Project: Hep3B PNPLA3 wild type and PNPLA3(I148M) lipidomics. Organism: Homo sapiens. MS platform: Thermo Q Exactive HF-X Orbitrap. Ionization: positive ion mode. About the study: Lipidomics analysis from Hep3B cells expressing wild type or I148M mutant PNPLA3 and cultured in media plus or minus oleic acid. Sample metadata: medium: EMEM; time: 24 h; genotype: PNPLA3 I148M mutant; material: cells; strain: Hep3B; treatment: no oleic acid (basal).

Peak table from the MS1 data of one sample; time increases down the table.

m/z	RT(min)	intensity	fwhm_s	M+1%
730.6600	17.47	1.2e6	193	-
1283.1573	17.48	6.8e6	6	96
1310.1676	17.48	2.2e6	7	116
1288.1121	17.48	2.0e6	6	95
673.5741	17.48	1.3e6	6	-
1325.1950	17.48	6.1e5	6	72
1246.1619	17.50	2.5e6	6	82
826.7132	17.50	1.5e6	7	69
694.6338	17.50	7.8e5	6	59
848.6912	17.50	6.6e5	9	62
600.6076	17.51	9.2e5	6	41
269.2261	17.53	1.2e6	10	22
995.9105	17.56	7.9e5	6	62
634.6494	17.59	5.2e6	5	44
656.6316	17.59	1.1e6	5	46
678.6875	17.59	7.5e5	4	36
607.5659	17.60	5.1e5	7	47
822.6730	17.62	2.4e6	33	52
647.5583	17.62	2.3e6	6	44
642.6029	17.62	1.4e6	5	39
896.7045	17.62	6.3e5	23	-
663.5324	17.62	6.0e5	5	32
854.6599	17.63	1.5e6	7	52
673.5739	17.63	1.3e6	5	-
662.6439	17.63	6.7e5	4	-
369.3364	17.63	6.1e5	4	-
786.6377	17.66	7.1e5	6	-
698.6419	17.67	6.7e6	6	55
658.6494	17.67	6.6e6	6	51
894.6940	17.67	2.1e6	18	56
816.6501	17.67	1.6e6	9	51
720.6973	17.67	1.5e6	6	52
856.7263	17.67	9.6e5	6	43
714.6159	17.67	7.0e5	6	-
1104.8202	17.69	6.4e5	9	64
630.6158	17.72	1.6e6	6	44
652.6725	17.72	8.9e5	5	43
745.6561	17.75	6.3e6	218	-
638.6458	17.77	8.1e5	5	41
1030.8042	17.80	7.9e5	9	62
1056.8192	17.82	5.4e5	8	-
723.6013	17.88	4.6e6	213	-
656.6296	17.88	3.8e6	6	43
1203.3347	17.88	1.5e6	5	110
1202.3342	17.88	1.0e6	6	-
452.3943	17.88	8.0e5	315	-
760.6920	17.88	7.8e5	109	-
856.6765	17.88	6.6e5	6	47
214.4824	17.88	5.1e5	8	-
688.6003	17.89	3.2e6	6	46
1322.2636	17.89	3.1e6	6	105
678.6870	17.89	2.8e6	6	44
614.6233	17.89	2.6e6	6	50
1300.2820	17.89	1.9e6	3	76
383.3305	17.89	1.2e6	6	-
264.2682	17.89	9.3e5	6	-
1306.2697	17.89	8.8e5	5	94
1284.2857	17.89	7.5e5	3	122
708.6965	17.89	6.3e5	5	-
829.7157	17.91	6.6e6	16	52
822.7179	17.92	2.9e6	4	56
862.7105	17.92	2.6e6	4	58
660.6648	17.92	1.4e6	4	42
676.6612	17.92	5.4e5	7	-
735.5689	17.97	1.1e6	7	49
812.6782	17.98	8.1e5	5	-
721.5800	18.00	7.2e5	5	41
839.6974	18.00	6.3e5	8	-
271.1514	18.07	1.4e6	88	-
852.6446	18.07	9.5e5	6	54
689.6431	18.07	5.9e5	8	45
676.6603	18.07	5.9e5	5	57
995.9111	18.11	1.3e6	7	83
914.7231	18.15	6.2e5	6	67
622.6496	18.17	1.7e6	5	46
854.6995	18.17	5.9e5	25	63
795.6283	18.18	4.4e6	6	60
817.6103	18.18	3.1e6	6	52
839.6633	18.18	3.0e6	5	62
652.6599	18.18	1.3e6	7	46
833.5838	18.18	8.9e5	6	47
868.6791	18.18	6.4e5	6	-
940.7385	18.18	5.2e5	7	80
711.5684	18.20	9.7e5	10	53
1438.9745	18.20	6.3e5	13	107
1388.9592	18.23	1.7e6	11	87
838.6913	18.25	1.2e6	10	55
1276.3534	18.25	8.6e5	5	126
864.7635	18.26	6.2e5	7	-
762.6598	18.28	5.8e5	6	49
664.6609	18.30	2.8e6	8	-
938.7807	18.30	5.4e5	6	81
1414.9742	18.31	6.7e6	9	82
646.6498	18.31	2.1e6	8	51
1397.9472	18.31	8.4e5	9	99
788.6748	18.31	7.9e5	11	55
1464.9901	18.33	2.2e6	10	83
1419.9264	18.33	7.5e5	8	76
696.6498	18.36	1.3e6	6	54
722.6652	18.36	1.1e6	6	48
